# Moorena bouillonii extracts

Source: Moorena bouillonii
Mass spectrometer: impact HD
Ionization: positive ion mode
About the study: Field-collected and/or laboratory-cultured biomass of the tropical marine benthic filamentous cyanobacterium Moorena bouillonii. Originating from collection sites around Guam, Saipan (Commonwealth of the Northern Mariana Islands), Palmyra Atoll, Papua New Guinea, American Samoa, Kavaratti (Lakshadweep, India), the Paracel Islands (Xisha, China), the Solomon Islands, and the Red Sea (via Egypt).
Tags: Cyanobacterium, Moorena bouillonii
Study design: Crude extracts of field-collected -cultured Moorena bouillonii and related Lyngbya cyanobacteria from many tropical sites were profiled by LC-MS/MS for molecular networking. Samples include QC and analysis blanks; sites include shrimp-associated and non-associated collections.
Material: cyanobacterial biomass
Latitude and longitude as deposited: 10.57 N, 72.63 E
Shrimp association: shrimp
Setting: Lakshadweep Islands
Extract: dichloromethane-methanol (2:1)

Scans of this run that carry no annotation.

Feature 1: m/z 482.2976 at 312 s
364.3134/348
365.3169/87
400.2915/999
401.2949/281
402.2896/337
403.2917/59
446.3192/45
482.2969/59

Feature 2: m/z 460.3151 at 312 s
162.0907/144
364.3134/408
365.3169/106
392.3098/141
400.2916/999
401.2947/280
402.2893/338
428.2874/372
429.2907/114
430.2856/130

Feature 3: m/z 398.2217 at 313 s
126.0113/65
168.0268/38
169.0343/126
182.0435/88
304.1983/34
362.2431/999
363.2457/219
364.2431/51
364.3139/47
398.2216/611

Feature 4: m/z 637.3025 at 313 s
503.2415/325
531.2365/133
551.2638/999
552.2698/580
553.2760/257
579.2599/184
595.3263/278
607.2900/168
621.3013/130
637.3014/512

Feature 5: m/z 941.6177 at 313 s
364.3132/105
400.2917/389
401.2951/96
402.2899/125
446.3195/491
447.3229/134
482.2971/999
483.3005/266
484.2953/307
485.2982/70

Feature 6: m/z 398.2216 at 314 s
126.0110/93
169.0346/172
170.0413/41
182.0431/118
304.1998/50
362.2436/999
363.2467/223
364.2426/57
364.3145/62
398.2213/711

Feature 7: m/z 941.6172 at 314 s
364.3137/224
400.2915/272
401.2957/63
402.2895/79
446.3195/999
447.3222/262
482.2971/809
483.3002/224
484.2952/227
485.2985/57

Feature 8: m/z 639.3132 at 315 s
503.2414/541
504.2441/234
551.2620/218
552.2704/351
553.2791/689
579.2612/225
595.3273/999
596.3308/422
621.3052/209
639.3134/903

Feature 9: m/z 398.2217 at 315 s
126.0116/128
168.0274/43
169.0343/180
170.0390/42
182.0437/108
304.1989/54
362.2436/698
363.2466/170
364.3142/105
398.2216/999

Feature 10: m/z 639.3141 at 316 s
503.2414/339
535.2705/141
552.2709/270
553.2788/606
554.2805/197
579.2582/201
595.3268/999
596.3307/388
621.3054/182
639.3140/683

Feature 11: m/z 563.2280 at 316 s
395.2077/81
501.2255/999
502.2302/338
503.2053/399
504.2072/131
519.2355/258
520.2373/139
521.2512/74
547.2660/179
563.2292/503

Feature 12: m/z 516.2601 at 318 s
398.2758/586
399.2785/146
400.2736/159
434.2536/999
435.2580/293
436.2506/612
437.2551/107
438.2479/50
480.2812/76
516.2589/63

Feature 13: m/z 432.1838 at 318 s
126.0117/70
169.0344/130
182.0435/78
338.1607/52
360.2270/53
396.2056/999
397.2088/265
398.2034/322
399.2060/48
432.1829/632

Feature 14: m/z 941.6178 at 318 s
364.3136/210
365.3169/46
400.2910/23
446.3194/999
447.3232/266
448.3260/38
482.2969/374
483.3000/93
484.2949/117
485.2970/29

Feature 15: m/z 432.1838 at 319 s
126.0116/70
168.0270/46
169.0348/123
182.0435/72
360.2272/59
396.2059/999
397.2091/274
398.2031/339
399.2053/52
432.1833/645

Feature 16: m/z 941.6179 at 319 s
364.3136/193
365.3154/51
400.2929/26
446.3193/999
447.3228/254
448.3264/36
482.2969/350
483.2995/95
484.2948/106
485.2975/28

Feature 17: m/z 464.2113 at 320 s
169.0343/69
364.3131/122
365.3169/93
388.2601/199
389.2641/104
424.2380/653
425.2412/508
426.2359/999
427.2386/276
462.2126/64

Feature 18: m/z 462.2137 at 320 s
169.0346/62
182.0440/52
364.3136/181
388.2606/202
389.2637/56
392.3098/68
424.2383/999
425.2417/290
426.2362/366
427.2387/99

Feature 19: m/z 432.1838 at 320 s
126.0116/72
169.0347/123
182.0434/72
338.1600/51
360.2265/63
396.2061/999
397.2084/257
398.2041/313
399.2079/57
432.1838/640

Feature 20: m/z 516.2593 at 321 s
398.2759/698
399.2797/146
400.2733/182
434.2534/999
435.2558/269
436.2511/575
437.2557/107
438.2490/70
480.2815/84
516.2584/74

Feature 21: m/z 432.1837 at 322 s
126.0115/91
169.0349/154
182.0440/68
338.1597/50
360.2282/60
396.2055/999
397.2093/268
398.2032/345
399.2072/49
432.1837/588

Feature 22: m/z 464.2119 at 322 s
169.0344/77
364.3137/179
365.3170/132
388.2610/176
389.2638/81
424.2379/662
425.2411/540
426.2358/999
427.2382/290
462.2136/65

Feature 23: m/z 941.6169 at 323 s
364.3130/220
365.3163/44
446.3194/999
447.3230/278
448.3260/38
482.2971/375
483.3000/104
484.2953/106
485.2978/27

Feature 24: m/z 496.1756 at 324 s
422.2225/563
423.2258/153
424.2201/200
458.2004/999
459.2039/273
460.1975/636
461.2002/175
462.1952/122
494.1786/69
496.1747/64

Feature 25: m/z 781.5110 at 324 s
413.2102/127
495.2897/225
567.3125/363
609.3594/119
665.4274/122
679.4064/216
707.4341/565
708.4390/300
763.5000/259
781.5081/999

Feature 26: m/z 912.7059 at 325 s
224.1481/34
262.1267/40
376.2011/42
503.3106/21
616.3952/53
632.3895/21
639.2880/31
799.6219/20
910.5418/19
912.7053/999

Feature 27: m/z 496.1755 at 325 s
169.0347/69
422.2224/638
423.2254/180
424.2205/226
458.2000/999
459.2035/280
460.1975/675
461.2003/179
462.1955/121
494.1777/74

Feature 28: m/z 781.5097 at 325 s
495.2898/268
554.3052/133
567.3142/333
637.3956/127
679.4058/295
680.4069/121
707.4347/894
708.4409/386
763.4956/196
781.5081/999

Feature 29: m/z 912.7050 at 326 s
224.1471/39
262.1286/67
376.2032/31
503.3074/26
616.3934/53
639.2822/45
672.5227/26
799.6089/24
910.5434/23
912.7050/999

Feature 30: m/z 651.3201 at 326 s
226.1998/140
268.2506/199
531.2369/116
549.2657/249
589.3161/138
591.2601/273
591.3187/999
592.3206/434
609.2688/189
651.3248/912

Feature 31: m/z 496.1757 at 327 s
169.0347/66
422.2226/626
423.2262/175
424.2204/214
458.2003/999
459.2036/269
460.1978/651
461.2007/165
462.1957/120
494.1780/67

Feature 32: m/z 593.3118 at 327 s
224.1488/154
374.2580/52
533.2537/283
534.2556/129
549.2462/40
550.2582/189
551.2637/338
552.2661/111
575.2969/38
593.3116/999

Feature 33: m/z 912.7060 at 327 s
224.1485/26
262.1282/67
376.2022/34
503.3104/32
616.3895/76
617.4006/29
639.2787/38
672.5175/25
885.5561/23
912.7056/999

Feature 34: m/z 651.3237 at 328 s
268.2525/111
531.2395/173
549.2551/141
566.2863/107
573.2869/150
591.2590/215
591.3174/342
592.3206/126
609.2712/215
651.3193/999

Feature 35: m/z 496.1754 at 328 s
169.0344/68
422.2224/610
423.2258/171
424.2199/214
458.2001/999
459.2035/263
460.1977/647
461.2005/164
462.1953/112
494.1771/61

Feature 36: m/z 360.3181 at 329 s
103.0257/38
105.0414/999
106.0445/81
122.0701/182
256.2484/58
360.3174/331

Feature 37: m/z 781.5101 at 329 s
373.1035/81
495.2875/155
567.3120/135
637.3946/82
679.4038/898
680.4074/366
707.4363/793
708.4427/277
763.5004/201
781.5094/999

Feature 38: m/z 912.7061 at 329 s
224.1489/28
262.1278/50
376.2024/24
503.3027/47
616.3983/51
617.3973/21
639.2804/43
672.5187/22
799.6104/20
912.7064/999

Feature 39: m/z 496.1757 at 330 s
169.0348/72
422.2227/635
423.2260/181
424.2205/224
458.2002/999
459.2037/269
460.1978/648
461.2004/162
462.1949/120
494.1773/67

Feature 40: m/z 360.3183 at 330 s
103.0254/32
105.0414/999
106.0449/85
122.0702/182
256.2502/57
360.3177/321

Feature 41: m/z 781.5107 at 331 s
385.1755/80
495.2908/248
567.3074/94
667.3994/69
679.4040/999
680.4061/332
681.4120/80
707.4390/206
763.5021/150
781.5084/627

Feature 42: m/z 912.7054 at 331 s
224.1495/26
262.1295/67
376.2037/23
503.3097/49
579.2654/24
616.3945/59
639.2811/29
672.5233/22
885.5522/30
912.7048/999

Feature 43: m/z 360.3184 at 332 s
103.0252/37
105.0414/999
106.0454/86
122.0701/148
256.2494/53
360.3176/238

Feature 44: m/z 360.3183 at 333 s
103.0250/39
105.0413/999
106.0448/73
122.0702/155
256.2497/49
360.3179/287

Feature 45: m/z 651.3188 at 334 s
268.2505/427
531.2375/308
549.2638/315
566.2845/995
567.2894/441
573.2856/568
574.2880/301
591.3135/943
592.3196/346
651.3237/999

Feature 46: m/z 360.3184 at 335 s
103.0247/28
105.0415/999
106.0451/84
122.0702/153
256.2495/42
360.3183/222

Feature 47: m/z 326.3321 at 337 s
88.0449/21
102.0622/20
116.0793/9
144.1129/10
158.1322/14
172.1495/12
251.1038/13
256.2499/367
257.2534/58
326.3322/999

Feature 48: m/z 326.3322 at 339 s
88.0445/19
102.0622/15
116.0804/10
158.1317/18
172.1488/13
256.2498/399
257.2546/58
258.2557/8
326.3322/999

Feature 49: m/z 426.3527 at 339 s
102.0619/45
162.0916/78
352.3116/34
366.3290/999
367.3324/282
368.3361/35
374.2804/50
394.3246/393
395.3279/109
426.3512/38

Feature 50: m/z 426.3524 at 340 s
102.0623/50
144.0777/30
162.0905/83
352.3133/34
366.3288/999
367.3319/266
368.3354/39
394.3250/348
395.3284/113
426.3519/31

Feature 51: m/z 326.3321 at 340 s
88.0449/20
102.0614/20
116.0797/13
144.1144/12
158.1311/20
172.1491/13
256.2501/398
257.2536/42
326.3325/999

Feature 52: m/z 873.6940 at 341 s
366.3291/534
367.3335/134
448.3351/999
449.3387/305
450.3415/44

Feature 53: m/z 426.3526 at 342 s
102.0626/52
144.0783/31
162.0907/73
352.3130/30
366.3290/999
367.3321/301
368.3353/31
394.3248/355
395.3279/111
426.3519/35

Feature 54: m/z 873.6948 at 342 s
366.3290/529
367.3320/126
368.3358/20
448.3347/999
449.3383/274
450.3419/45

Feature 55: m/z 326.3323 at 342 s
88.0447/27
102.0634/36
144.1158/11
158.1318/34
256.2501/461
257.2533/65
326.3319/999

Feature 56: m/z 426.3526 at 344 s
102.0622/40
144.0787/32
162.0909/66
352.3127/29
366.3289/999
367.3321/269
368.3354/32
394.3247/358
395.3278/108
426.3515/41

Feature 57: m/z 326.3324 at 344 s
88.0435/13
102.0636/22
215.0757/18
229.0706/21
230.0930/13
244.0950/28
251.1039/41
256.2503/361
257.2522/45
326.3324/999

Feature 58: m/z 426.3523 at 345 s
102.0623/48
144.0782/32
162.0911/84
366.3291/999
367.3324/264
368.3356/31
390.2756/29
394.3253/371
395.3282/101
426.3520/40

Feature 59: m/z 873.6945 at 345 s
366.3293/541
367.3326/123
448.3350/999
449.3381/296
450.3415/46

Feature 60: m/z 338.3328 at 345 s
88.0440/28
102.0613/22
256.2498/999
257.2537/147
258.2564/22
338.3318/199
